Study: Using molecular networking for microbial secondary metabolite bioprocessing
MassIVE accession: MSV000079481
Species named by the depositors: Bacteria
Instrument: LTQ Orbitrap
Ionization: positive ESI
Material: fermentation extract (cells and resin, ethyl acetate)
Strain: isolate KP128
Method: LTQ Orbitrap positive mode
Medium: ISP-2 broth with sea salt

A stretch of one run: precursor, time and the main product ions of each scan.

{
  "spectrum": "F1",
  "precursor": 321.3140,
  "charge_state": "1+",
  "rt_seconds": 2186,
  "data": {"303.304": 100,"273.817": 60,"304.306": 11,"284.077": 10,"264.104": 8,"252.203": 8,"252.175": 6,"161.174": 6,"267.320": 6,"263.853": 5}
}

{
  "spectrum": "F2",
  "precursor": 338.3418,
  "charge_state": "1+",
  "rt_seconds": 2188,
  "data": {"321.314": 100,"303.303": 67,"273.817": 11,"322.317": 8,"254.247": 7,"212.200": 6,"268.262": 5,"282.278": 5,"240.231": 5,"304.307": 4}
}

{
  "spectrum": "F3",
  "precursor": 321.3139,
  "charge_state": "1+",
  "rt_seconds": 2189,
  "data": {"303.303": 100,"273.817": 48,"284.077": 10,"273.186": 6,"259.754": 5,"274.000": 5,"224.883": 5,"265.894": 5,"273.055": 5,"172.017": 5}
}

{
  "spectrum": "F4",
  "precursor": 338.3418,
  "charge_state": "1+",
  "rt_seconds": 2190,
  "data": {"321.314": 100,"303.303": 63,"322.317": 28,"304.307": 19,"273.817": 18,"268.262": 6,"254.246": 6,"240.232": 5,"198.184": 4,"163.147": 4}
}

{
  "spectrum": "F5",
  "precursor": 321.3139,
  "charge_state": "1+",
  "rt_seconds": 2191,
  "data": {"303.303": 100,"273.817": 57,"304.307": 13,"284.077": 10,"264.102": 10,"252.215": 9,"273.911": 7,"266.032": 7,"266.327": 6,"202.096": 6}
}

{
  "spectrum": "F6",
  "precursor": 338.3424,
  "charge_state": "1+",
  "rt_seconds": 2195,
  "data": {"321.314": 100,"303.304": 68,"273.818": 38,"322.318": 27,"304.307": 16,"284.078": 6,"254.247": 6,"252.207": 6,"264.103": 5,"282.220": 5}
}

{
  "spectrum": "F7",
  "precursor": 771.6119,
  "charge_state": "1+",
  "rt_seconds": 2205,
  "data": {"515.369": 100,"273.818": 56,"516.373": 21,"645.697": 14,"448.400": 13,"573.480": 10,"284.077": 10,"651.859": 9,"749.727": 9,"252.225": 8}
}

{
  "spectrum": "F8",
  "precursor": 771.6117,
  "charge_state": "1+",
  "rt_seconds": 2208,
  "data": {"515.369": 100,"273.818": 67,"516.372": 20,"448.391": 13,"284.077": 13,"645.676": 12,"264.103": 10,"627.585": 9,"704.536": 8,"314.096": 8}
}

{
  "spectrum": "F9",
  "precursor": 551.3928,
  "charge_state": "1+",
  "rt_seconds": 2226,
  "data": {"439.265": 100,"273.817": 55,"440.269": 24,"327.140": 22,"448.358": 12,"329.406": 9,"264.102": 9,"267.873": 7,"252.201": 6,"463.264": 6}
}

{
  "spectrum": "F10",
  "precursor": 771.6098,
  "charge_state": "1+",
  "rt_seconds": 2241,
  "data": {"515.369": 100,"273.817": 55,"516.373": 25,"645.649": 14,"573.484": 12,"284.077": 8,"448.365": 7,"621.860": 7,"548.329": 7,"666.563": 6}
}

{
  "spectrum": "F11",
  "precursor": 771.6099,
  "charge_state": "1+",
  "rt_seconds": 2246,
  "data": {"515.369": 100,"273.817": 59,"516.370": 21,"645.642": 19,"573.481": 15,"651.862": 12,"448.364": 12,"284.077": 11,"348.427": 10,"329.410": 10}
}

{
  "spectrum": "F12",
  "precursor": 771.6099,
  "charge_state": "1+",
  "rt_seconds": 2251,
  "data": {"515.369": 100,"273.817": 66,"516.372": 30,"645.633": 14,"448.359": 12,"284.077": 12,"329.408": 12,"252.203": 10,"573.487": 9,"689.427": 9}
}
